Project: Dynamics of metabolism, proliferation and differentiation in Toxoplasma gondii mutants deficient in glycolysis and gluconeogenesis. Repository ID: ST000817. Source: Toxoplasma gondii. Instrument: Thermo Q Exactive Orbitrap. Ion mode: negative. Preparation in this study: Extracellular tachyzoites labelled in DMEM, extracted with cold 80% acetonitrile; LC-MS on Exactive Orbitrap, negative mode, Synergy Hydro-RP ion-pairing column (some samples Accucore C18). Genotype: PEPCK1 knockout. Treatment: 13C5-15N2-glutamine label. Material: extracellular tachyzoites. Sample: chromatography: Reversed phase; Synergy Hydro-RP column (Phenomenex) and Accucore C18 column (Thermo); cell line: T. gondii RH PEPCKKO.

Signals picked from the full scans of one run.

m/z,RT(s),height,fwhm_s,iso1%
491.386,926,1.6e5,8,-
605.359,926,1.1e5,10,-
617.377,926,8.7e4,5,-
856.608,926,7.7e4,4,-
167.836,926,6.9e4,6,-
341.234,927,6.8e4,3,-
276.161,927,6.8e4,4,-
393.278,927,6.7e4,9,-
193.050,927,6.1e4,2,-
213.076,928,1.3e5,5,-
635.338,928,1.3e5,8,-
211.097,928,1.3e5,13,-
225.113,928,1.3e5,8,-
173.045,928,7.0e4,4,-
154.013,928,9.3e4,1,-
219.983,928,8.6e4,13,-
309.207,929,8.2e4,5,-
638.278,929,6.2e4,3,-
129.018,929,2.7e5,1,-
134.048,930,8.5e4,10,-
153.868,930,6.9e4,3,-
212.999,930,6.4e4,1,-
325.199,930,1.3e5,5,-
277.943,930,7.5e4,2,-
160.841,930,7.2e4,2,-
356.148,931,8.8e4,2,-
355.959,931,6.9e4,5,-
744.394,931,1.8e5,26,-
859.587,931,6.4e4,2,-
158.900,931,6.1e4,8,-
198.896,932,1.3e5,4,-
200.892,932,9.7e4,3,-
773.370,932,9.4e4,2,-
317.137,932,8.8e4,4,-
670.415,932,8.0e4,4,-
425.096,932,6.6e4,7,-
356.187,932,6.3e4,3,-
275.114,933,6.0e4,7,-
151.995,933,1.4e5,19,-
142.981,933,7.2e4,5,-
626.970,933,7.5e4,9,-
289.129,933,7.5e4,2,-
269.139,933,7.1e4,11,-
384.936,934,1.1e5,12,-
341.233,934,6.4e4,6,-
130.050,934,6.4e4,3,-
195.810,935,6.3e4,5,-
774.373,935,6.0e4,3,-
153.868,935,6.8e4,6,-
241.108,936,7.3e4,7,-
635.338,937,9.0e4,2,-
299.096,937,1.6e5,3,-
202.965,937,1.2e5,24,-
112.998,937,6.7e4,5,-
416.284,937,6.1e4,2,-
775.486,937,6.1e4,7,-
803.436,937,1.6e5,7,-
242.176,937,1.5e5,18,-
773.535,937,1.5e5,2,-
619.328,937,1.5e5,2,-
810.530,937,1.4e5,2,44
828.453,937,1.2e5,5,-
225.149,937,9.1e4,5,-
798.526,937,7.8e4,3,-
139.943,937,7.6e4,5,-
656.576,937,7.4e4,8,-
227.092,937,7.2e4,9,-
333.220,937,7.1e4,4,-
253.144,937,6.9e4,5,-
842.467,937,6.7e4,7,-
263.165,937,6.6e4,6,-
522.284,937,2.5e5,22,-
419.283,937,1.4e5,4,-
397.078,937,1.0e5,17,-
745.396,937,9.1e4,7,-
184.915,937,9.0e4,4,-
367.245,937,9.0e4,2,-
393.248,937,8.8e4,2,-
680.576,937,8.3e4,3,-
184.934,937,8.0e4,9,-
361.998,937,7.8e4,2,-
212.910,937,7.8e4,11,-
133.922,937,7.6e4,11,-
221.081,937,7.5e4,6,-
257.176,937,7.4e4,8,-
731.631,937,7.3e4,3,-
309.171,937,7.1e4,2,-
119.923,937,6.7e4,8,-
246.055,937,6.5e4,2,-
152.034,937,6.5e4,4,-
906.471,937,6.4e4,3,-
144.991,937,6.1e4,14,-
129.975,938,1.1e5,10,-
125.060,938,9.2e4,7,-
189.076,938,6.2e4,6,-
800.499,938,6.2e4,4,-
129.018,938,3.0e5,9,-
403.249,939,1.6e5,3,-
860.694,939,9.8e4,7,-
523.288,939,9.5e4,7,-
345.930,939,7.3e4,6,-
817.452,939,6.6e4,5,-
774.537,939,6.1e4,3,-
806.589,939,6.0e4,5,-
172.957,939,8.2e4,5,-
786.483,939,6.0e4,2,-
124.000,939,1.4e5,2,-
563.344,939,8.0e4,4,-
296.890,940,9.0e4,5,-
844.947,940,6.3e4,7,-
213.113,940,1.7e5,41,-
315.254,940,1.3e5,6,-
839.486,940,6.9e4,4,-
592.363,940,6.9e4,5,-
852.498,940,6.3e4,8,-
776.482,940,6.2e4,3,-
284.114,940,7.1e4,9,-
802.434,941,2.6e5,3,-
325.217,941,1.4e5,4,-
748.521,941,7.5e4,6,-
377.201,941,9.2e4,3,-
944.941,941,6.1e4,7,-
504.345,942,7.1e4,3,-
580.317,942,7.1e4,3,-
160.069,943,6.8e4,4,-
384.936,943,7.6e4,7,-
219.087,943,8.3e4,5,-
111.044,943,7.4e4,6,-
580.964,943,6.8e4,9,-
233.103,944,1.1e5,12,-
179.070,944,1.2e5,6,-
141.967,944,1.0e5,24,-
174.886,944,8.5e4,6,-
139.943,944,6.4e4,9,-
829.456,945,6.8e4,5,-
177.055,945,7.8e4,8,-
201.149,945,7.2e4,7,-
300.262,945,6.4e4,2,-
303.145,945,6.0e4,5,-
562.957,945,1.1e5,13,-
765.504,946,6.2e4,3,-
383.223,946,8.0e4,3,-
663.481,946,7.3e4,5,-
191.007,947,7.6e4,7,-
403.249,947,7.0e4,3,-
205.050,947,6.2e4,5,-
801.501,947,6.8e4,6,-
142.928,947,1.2e5,7,-
323.133,948,1.9e5,10,-
655.264,948,6.7e4,2,-
665.293,948,1.3e5,12,-
432.879,948,6.0e4,7,-
209.081,949,6.5e4,12,-
341.234,950,7.6e4,6,-
794.548,950,7.7e4,3,-
430.882,951,7.2e4,2,-
191.034,951,9.2e4,3,-
447.256,951,9.0e4,7,-
556.259,951,8.0e4,10,-
894.945,951,7.3e4,6,-
297.206,951,6.8e4,5,-
247.810,951,6.7e4,7,-
377.086,951,6.1e4,8,-
572.328,952,8.9e4,2,-
788.493,952,6.5e4,2,-
227.128,952,1.1e5,2,-
690.605,952,7.7e4,6,-
160.069,952,6.6e4,3,-
241.144,952,9.8e4,6,-
381.265,952,6.2e4,6,-
800.498,952,6.0e4,2,-
831.596,952,1.2e5,9,-
171.831,952,8.3e4,2,-
251.148,952,8.2e4,5,-
829.456,952,7.5e4,1,-
520.305,952,7.2e4,1,-
811.531,952,6.8e4,6,-
158.900,952,6.4e4,2,-
774.483,953,1.4e5,7,53
294.983,953,9.5e4,10,-
944.941,953,8.4e4,3,-
146.921,953,7.2e4,13,-
885.550,953,6.9e4,2,-
136.973,953,6.8e4,4,-
380.977,953,6.5e4,2,-
559.316,954,1.1e5,4,-
229.071,954,1.1e5,3,-
785.515,954,1.1e5,8,-
241.108,954,8.0e4,5,-
658.438,954,6.2e4,2,-
858.679,954,2.4e5,11,-
761.470,954,1.6e5,7,78
715.512,954,1.4e5,14,-
805.580,954,1.3e5,4,-
828.453,954,1.3e5,11,-
199.061,954,1.2e5,3,-
310.157,954,1.0e5,4,-
456.333,954,1.0e5,3,-
822.578,954,9.3e4,4,-
321.210,954,7.8e4,4,-
